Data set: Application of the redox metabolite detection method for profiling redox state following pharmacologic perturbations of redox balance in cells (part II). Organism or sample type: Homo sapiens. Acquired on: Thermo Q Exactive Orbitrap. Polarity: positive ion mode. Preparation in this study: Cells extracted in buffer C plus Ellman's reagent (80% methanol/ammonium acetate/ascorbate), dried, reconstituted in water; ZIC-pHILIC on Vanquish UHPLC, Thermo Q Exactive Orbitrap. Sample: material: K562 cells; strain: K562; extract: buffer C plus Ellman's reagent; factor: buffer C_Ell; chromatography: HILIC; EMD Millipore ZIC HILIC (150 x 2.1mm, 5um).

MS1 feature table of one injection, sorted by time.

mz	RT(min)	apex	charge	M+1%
710.077	12.33	8.1e5	-	-
628.065	12.33	2.4e5	1	18
710.649	12.33	1.5e5	-	-
507.961	12.33	1.3e5	-	-
603.938	12.33	1.0e5	-	-
823.987	12.33	9.6e4	-	-
546.987	12.33	6.8e4	-	-
225.196	12.33	4.7e4	-	-
104.107	12.33	4.6e4	-	-
409.183	12.33	4.5e4	-	-
709.790	12.37	6.5e5	-	-
505.960	12.37	5.9e5	-	-
621.318	12.37	5.7e5	-	-
505.974	12.37	5.5e5	-	-
621.568	12.37	3.9e5	-	-
621.694	12.37	3.3e5	-	-
527.957	12.37	1.5e5	-	-
112.050	12.37	1.2e5	-	-
404.025	12.37	1.1e5	-	-
845.965	12.37	8.0e4	-	-
619.914	12.37	7.5e4	-	-
543.920	12.37	6.6e4	-	-
169.133	12.37	6.5e4	-	-
625.920	12.37	6.5e4	-	-
184.065	12.37	5.3e4	-	-
562.964	12.37	5.1e4	-	-
966.974	12.37	5.1e4	-	-
169.122	12.37	4.5e4	-	-
177.113	12.37	4.5e4	-	-
369.249	12.41	8.7e5	1	20
710.220	12.41	8.1e5	-	-
621.443	12.41	5.0e5	-	-
710.363	12.41	4.8e5	-	-
185.128	12.41	2.0e5	-	-
521.938	12.41	2.0e5	-	-
372.065	12.41	6.5e4	-	-
650.047	12.41	5.7e4	-	-
522.987	12.41	5.6e4	-	-
227.175	12.41	5.4e4	-	-
705.936	12.41	4.9e4	-	-
993.503	12.41	4.4e4	-	-
221.149	12.41	4.4e4	-	-
306.092	12.44	2.6e5	-	-
709.647	12.44	2.6e5	-	-
616.080	12.44	2.1e5	-	-
191.139	12.44	1.7e5	-	-
827.754	12.44	1.2e5	-	-
263.087	12.44	6.5e4	-	-
172.133	12.44	5.1e4	-	-
125.036	12.44	4.7e4	-	-
617.063	12.48	1.0e5	-	-
371.013	12.48	7.9e4	-	-
495.075	12.48	7.5e4	-	-
638.061	12.48	5.8e4	-	-
639.048	12.48	5.2e4	-	-
211.169	12.48	4.6e4	-	-
158.081	12.48	4.6e4	-	-
128.953	12.48	4.6e4	-	-
143.107	12.48	4.5e4	-	-
344.184	12.52	3.0e5	-	-
70.065	12.52	3.0e5	-	-
155.079	12.52	2.9e5	-	-
177.061	12.52	9.2e4	-	-
328.074	12.52	6.4e4	-	-
275.037	12.52	6.1e4	-	-
710.506	12.55	2.8e5	-	-
828.923	12.55	5.5e4	-	-
200.164	12.55	5.0e4	-	-
709.933	12.59	8.9e5	-	-
357.249	12.59	4.2e5	1	19
828.088	12.59	3.9e5	3	78
117.074	12.59	3.7e5	-	-
236.998	12.59	2.2e5	-	-
226.180	12.59	1.9e5	-	-
194.117	12.59	1.7e5	-	-
179.128	12.59	1.4e5	-	-
157.170	12.59	1.3e5	-	-
353.003	12.59	1.2e5	-	-
291.639	12.59	8.0e4	-	-
151.112	12.59	6.8e4	-	-
261.242	12.59	4.5e4	-	-
827.921	12.62	2.9e5	3	142
384.966	12.62	1.7e5	-	-
529.985	12.62	5.9e4	-	-
406.948	12.62	5.8e4	-	-
392.995	12.62	5.3e4	-	-
177.091	12.62	5.0e4	-	-
424.101	12.66	5.2e5	1	22
446.083	12.66	7.8e4	-	-
230.990	12.66	4.6e4	-	-
206.055	12.70	2.9e5	-	-
259.938	12.70	8.3e4	-	-
322.034	12.70	4.7e4	-	-
189.134	12.73	3.9e5	-	-
270.148	12.73	1.1e5	-	-
454.952	12.73	7.7e4	-	-
300.891	12.73	4.9e4	-	-
144.102	12.77	5.9e5	1	8
442.958	12.77	2.8e5	1	14
181.990	12.77	1.4e5	-	-
176.961	12.77	9.9e4	-	-
436.941	12.77	9.6e4	-	-
154.086	12.77	7.0e4	-	-
440.267	12.77	5.5e4	-	-
275.207	12.77	5.1e4	-	-
210.100	12.77	4.9e4	-	-
176.139	12.77	4.5e4	-	-
142.948	12.81	4.7e5	-	-
320.000	12.81	3.5e5	1	16
278.974	12.81	2.2e5	-	-
477.968	12.81	1.7e5	-	-
988.763	12.81	1.5e5	-	-
304.023	12.81	1.3e5	-	-
458.922	12.81	1.1e5	-	-
316.188	12.81	8.9e4	-	-
220.925	12.81	8.1e4	-	-
483.973	12.81	8.1e4	-	-
232.042	12.81	6.8e4	-	-
578.882	12.81	6.6e4	-	-
638.972	12.81	6.5e4	-	-
357.906	12.81	6.4e4	-	-
360.973	12.81	6.0e4	-	-
236.072	12.81	4.6e4	-	-
239.138	12.84	1.0e6	1	13
129.138	12.84	4.1e5	1	9
464.940	12.84	2.2e5	1	19
988.644	12.84	2.1e5	-	-
376.951	12.84	1.9e5	-	-
988.525	12.84	1.9e5	-	-
499.950	12.84	1.6e5	-	-
262.906	12.84	1.4e5	-	-
398.933	12.84	1.2e5	-	-
296.985	12.84	1.2e5	-	-
284.991	12.84	1.1e5	-	-
183.110	12.84	1.0e5	-	-
345.049	12.84	8.0e4	-	-
72.081	12.84	7.9e4	-	-
165.088	12.84	7.9e4	-	-
679.898	12.84	6.7e4	-	-
203.052	12.84	6.5e4	-	-
193.094	12.84	5.8e4	-	-
934.053	12.84	5.8e4	-	-
212.105	12.84	5.3e4	-	-
455.883	12.84	5.3e4	-	-
429.974	12.84	4.7e4	-	-
234.077	12.88	9.5e5	1	9
160.076	12.88	5.0e5	1	12
130.086	12.88	3.9e5	-	-
988.466	12.88	2.0e5	-	-
988.702	12.88	2.0e5	-	-
363.923	12.88	1.7e5	-	-
243.157	12.88	1.4e5	-	-
306.075	12.88	1.0e5	-	-
934.109	12.88	7.8e4	-	-
142.086	12.88	5.6e4	-	-
184.181	12.88	5.0e4	-	-
409.183	12.88	5.0e4	-	-
158.117	12.88	4.9e4	-	-
400.147	12.88	4.9e4	-	-
933.664	12.91	2.4e5	-	-
933.776	12.91	2.3e5	-	-
933.998	12.91	1.8e5	-	-
175.144	12.91	1.8e5	-	-
988.408	12.91	1.2e5	-	-
177.102	12.91	1.0e5	-	-
261.120	12.91	9.1e4	-	-
988.348	12.91	6.6e4	-	-
538.163	12.91	4.6e4	-	-
300.201	12.91	4.5e4	-	-
933.831	12.95	2.3e5	-	-
933.720	12.95	2.1e5	-	-
884.627	12.95	8.2e4	-	-
399.346	12.95	5.0e4	-	-
174.128	12.99	5.1e4	-	-
582.044	12.99	4.5e4	-	-
422.035	13.02	4.4e5	1	11
988.820	13.02	1.8e5	-	-
618.987	13.02	9.1e4	-	-
827.753	13.02	8.3e4	-	-
476.079	13.02	5.9e4	-	-
358.233	13.02	5.3e4	-	-
97.028	13.02	5.0e4	-	-
603.023	13.06	8.0e5	1	17
625.004	13.06	3.4e5	1	25
988.586	13.06	2.7e5	-	-
581.040	13.06	2.6e5	-	-
933.943	13.06	1.6e5	-	-
643.943	13.06	1.1e5	-	-
646.986	13.06	6.8e4	-	-
545.979	13.09	4.1e5	1	14
563.977	13.09	3.0e5	1	25
567.962	13.09	1.7e5	-	-
884.736	13.09	1.4e5	-	-
583.926	13.09	1.1e5	-	-
586.993	13.09	9.1e4	-	-
212.105	13.09	6.3e4	-	-
431.383	13.09	6.1e4	-	-
319.160	13.09	5.7e4	-	-
308.090	13.09	5.5e4	-	-
283.957	13.09	5.4e4	-	-
